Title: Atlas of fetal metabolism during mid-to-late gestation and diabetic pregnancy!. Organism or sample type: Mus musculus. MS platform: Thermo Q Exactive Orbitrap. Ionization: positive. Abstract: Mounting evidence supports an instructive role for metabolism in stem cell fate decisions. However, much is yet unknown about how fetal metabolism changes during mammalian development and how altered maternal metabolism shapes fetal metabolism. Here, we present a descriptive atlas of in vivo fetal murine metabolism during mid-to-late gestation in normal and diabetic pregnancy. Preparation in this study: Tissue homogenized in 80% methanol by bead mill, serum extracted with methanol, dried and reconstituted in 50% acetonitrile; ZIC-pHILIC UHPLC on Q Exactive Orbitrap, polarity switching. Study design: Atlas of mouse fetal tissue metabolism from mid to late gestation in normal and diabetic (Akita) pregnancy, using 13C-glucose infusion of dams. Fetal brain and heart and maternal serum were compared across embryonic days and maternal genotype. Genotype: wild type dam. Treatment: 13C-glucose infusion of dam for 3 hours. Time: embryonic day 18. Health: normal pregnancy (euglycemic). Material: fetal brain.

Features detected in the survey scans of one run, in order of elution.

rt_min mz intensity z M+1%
1.56 78.615 1.6e5 - -
1.61 224.200 1.5e5 - -
1.61 614.480 1.4e5 - -
1.61 256.218 1.4e5 - -
1.61 97.100 1.4e5 - -
1.61 81.618 1.1e5 - -
1.66 149.132 1.7e5 - -
1.66 299.248 1.6e5 - -
1.66 403.173 1.6e5 - -
1.66 135.116 1.5e5 - -
1.66 86.059 1.3e5 - -
1.66 87.063 9.6e4 - -
1.71 248.244 1.6e5 - -
1.71 507.487 1.6e5 - -
1.76 198.148 1.6e5 - -
1.76 426.356 1.6e5 - -
1.81 243.158 1.7e5 - -
1.81 228.195 1.6e5 - -
1.81 88.076 1.3e5 - -
1.81 314.145 1.2e5 - -
1.81 181.121 1.1e5 - -
1.81 180.101 1.1e5 - -
1.87 212.164 1.6e5 - -
1.87 193.142 7.1e4 - -
1.91 190.143 1.6e5 - -
1.91 372.309 1.4e5 - -
1.91 274.273 1.3e5 - -
1.91 117.091 8.1e4 - -
1.91 768.553 7.0e4 - -
1.96 125.096 1.2e5 - -
1.96 158.117 1.1e5 - -
1.96 121.101 1.0e5 - -
1.96 151.111 8.2e4 - -
1.96 107.085 7.9e4 - -
2.01 252.143 1.5e5 - -
2.01 229.154 1.3e5 - -
2.01 174.112 1.2e5 - -
2.01 204.122 1.2e5 - -
2.01 71.085 1.1e5 - -
2.01 171.101 1.1e5 - -
2.01 208.096 8.1e4 - -
2.01 173.116 7.8e4 - -
2.01 228.122 6.8e4 - -
2.06 257.148 6.6e4 - -
2.06 216.122 5.4e4 - -
2.12 194.117 1.6e5 - -
2.12 125.071 1.1e5 - -
2.12 420.317 7.7e4 - -
2.12 320.233 5.6e4 - -
2.12 256.219 5.5e4 - -
2.12 171.137 3.4e4 - -
2.12 223.096 3.3e4 - -
2.17 168.122 1.3e5 - -
2.17 192.068 1.3e5 - -
2.17 79.021 7.8e4 - -
2.17 328.339 4.1e4 - -
2.17 162.112 3.6e4 - -
2.23 222.052 9.7e4 - -
2.23 130.086 9.6e4 - -
2.23 423.181 8.7e4 - -
2.23 100.076 7.1e4 - -
2.23 180.065 6.0e4 - -
2.23 330.169 4.9e4 - -
2.23 159.101 4.0e4 - -
2.23 365.205 2.8e4 - -
2.23 729.521 2.4e4 - -
2.28 445.163 9.4e4 - -
2.28 208.154 8.6e4 - -
2.28 212.058 6.4e4 - -
2.28 146.117 5.1e4 - -
2.28 134.081 4.9e4 - -
2.28 509.182 3.6e4 - -
2.28 174.021 3.5e4 - -
2.28 237.195 3.2e4 - -
2.28 111.080 2.3e4 - -
2.33 144.065 7.8e4 - -
2.33 207.123 3.2e4 - -
2.33 192.122 3.1e4 - -
2.33 280.162 3.0e4 - -
2.33 135.066 2.8e4 - -
2.33 155.081 2.1e4 - -
2.38 86.060 8.5e4 - -
2.38 136.021 6.6e4 - -
2.38 159.112 5.9e4 - -
2.38 392.285 1.8e4 - -
2.44 332.330 2.7e4 - -
2.44 173.128 2.5e4 - -
2.44 215.163 1.5e4 - -
2.49 150.058 5.7e4 - -
2.49 282.343 4.2e4 - -
2.49 243.096 3.9e4 - -
2.49 476.165 3.5e4 - -
2.49 265.078 2.7e4 - -
2.54 404.325 9.2e4 - -
2.54 146.980 8.7e4 - -
2.54 127.050 5.1e4 - -
2.54 102.055 4.3e4 - -
2.54 154.049 3.8e4 - -
2.54 283.231 3.1e4 - -
2.54 178.035 2.0e4 - -
